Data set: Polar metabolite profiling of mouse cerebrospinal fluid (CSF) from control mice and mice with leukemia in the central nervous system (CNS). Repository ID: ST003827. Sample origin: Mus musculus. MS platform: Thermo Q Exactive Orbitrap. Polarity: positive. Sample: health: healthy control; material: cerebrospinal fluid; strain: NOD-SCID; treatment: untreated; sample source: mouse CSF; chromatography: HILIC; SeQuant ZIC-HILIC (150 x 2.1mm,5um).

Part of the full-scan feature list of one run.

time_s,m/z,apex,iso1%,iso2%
376,184.108,1.1e6,-,-
376,178.071,4.2e5,-,-
376,144.081,2.8e5,-,-
376,155.075,2.6e5,-,-
376,159.091,2.3e5,-,-
378,109.063,1.3e6,-,-
378,247.109,6.5e5,-,-
378,120.069,6.4e5,-,-
378,333.081,2.2e5,-,-
378,182.092,2.1e5,-,-
378,326.086,1.7e5,-,-
378,329.097,1.4e5,-,-
380,142.097,1.7e6,-,-
380,404.118,1.5e6,-,-
380,158.068,1.3e6,-,-
380,124.063,1.2e6,-,-
380,234.076,9.0e5,-,-
380,315.118,8.0e5,-,-
380,204.099,5.9e5,-,-
380,229.098,5.8e5,-,-
380,85.028,4.0e5,-,-
380,307.075,2.1e5,-,-
381,274.139,2.0e6,-,-
381,836.913,1.0e6,-,-
381,286.139,8.7e5,-,-
381,203.112,6.9e5,-,-
381,218.175,6.7e5,-,-
381,172.071,4.0e5,-,-
381,256.128,3.8e5,-,-
381,151.057,3.4e5,-,-
381,120.071,3.3e5,-,-
381,250.050,2.5e5,-,-
381,119.060,2.2e5,-,-
381,316.222,2.1e5,-,-
381,203.025,2.0e5,-,-
381,434.128,1.8e5,-,-
383,140.044,3.1e5,-,-
383,176.164,2.3e5,-,-
383,223.107,1.8e5,-,-
384,120.061,8.3e5,-,-
384,122.070,7.1e5,-,-
384,102.027,3.5e5,-,-
384,330.146,2.7e5,-,-
384,120.030,2.7e5,-,-
384,202.095,2.7e5,-,-
384,308.097,1.7e5,-,-
386,129.066,1.7e6,-,-
386,131.081,1.7e6,-,-
386,74.060,1.5e6,-,-
386,147.091,8.7e5,-,-
386,120.062,7.0e5,-,-
386,103.052,5.3e5,-,-
386,166.122,5.0e5,-,-
386,121.062,4.9e5,-,-
386,349.140,4.6e5,-,-
386,250.108,4.3e5,-,-
386,220.129,4.2e5,-,-
386,837.915,3.8e5,-,-
386,139.058,3.6e5,-,-
386,318.098,3.4e5,-,-
386,139.079,2.7e5,-,-
386,130.061,2.3e5,-,-
386,248.093,1.9e5,-,-
386,80.049,1.8e5,-,-
386,97.076,1.8e5,-,-
387,102.058,8.8e5,-,-
387,107.060,8.6e5,-,-
387,120.070,7.3e5,-,-
387,199.063,4.3e5,-,-
387,102.082,3.4e5,-,-
387,852.886,3.1e5,-,-
387,316.113,2.9e5,-,-
387,175.107,2.7e5,-,-
387,290.149,2.2e5,-,-
387,301.119,2.0e5,-,-
387,331.152,1.9e5,-,-
387,278.122,1.7e5,-,-
389,267.097,7.1e5,-,-
389,244.128,6.1e5,-,-
389,228.195,4.9e5,-,-
389,125.023,3.5e5,-,-
389,341.154,3.0e5,-,-
389,102.083,2.8e5,-,-
389,142.063,2.5e5,-,-
389,112.095,2.2e5,-,-
389,210.196,2.0e5,-,-
389,445.977,1.5e5,-,-
389,373.123,1.4e5,-,-
391,230.102,5.5e5,-,-
391,194.102,5.3e5,-,-
391,226.118,4.8e5,-,-
391,143.034,3.7e5,-,-
391,358.196,2.9e5,-,-
391,191.074,2.6e5,-,-
391,838.911,2.5e5,-,-
391,363.091,2.3e5,-,-
391,141.070,1.9e5,-,-
391,99.055,1.9e5,-,-
391,438.123,1.8e5,-,-
392,193.118,2.3e6,-,-
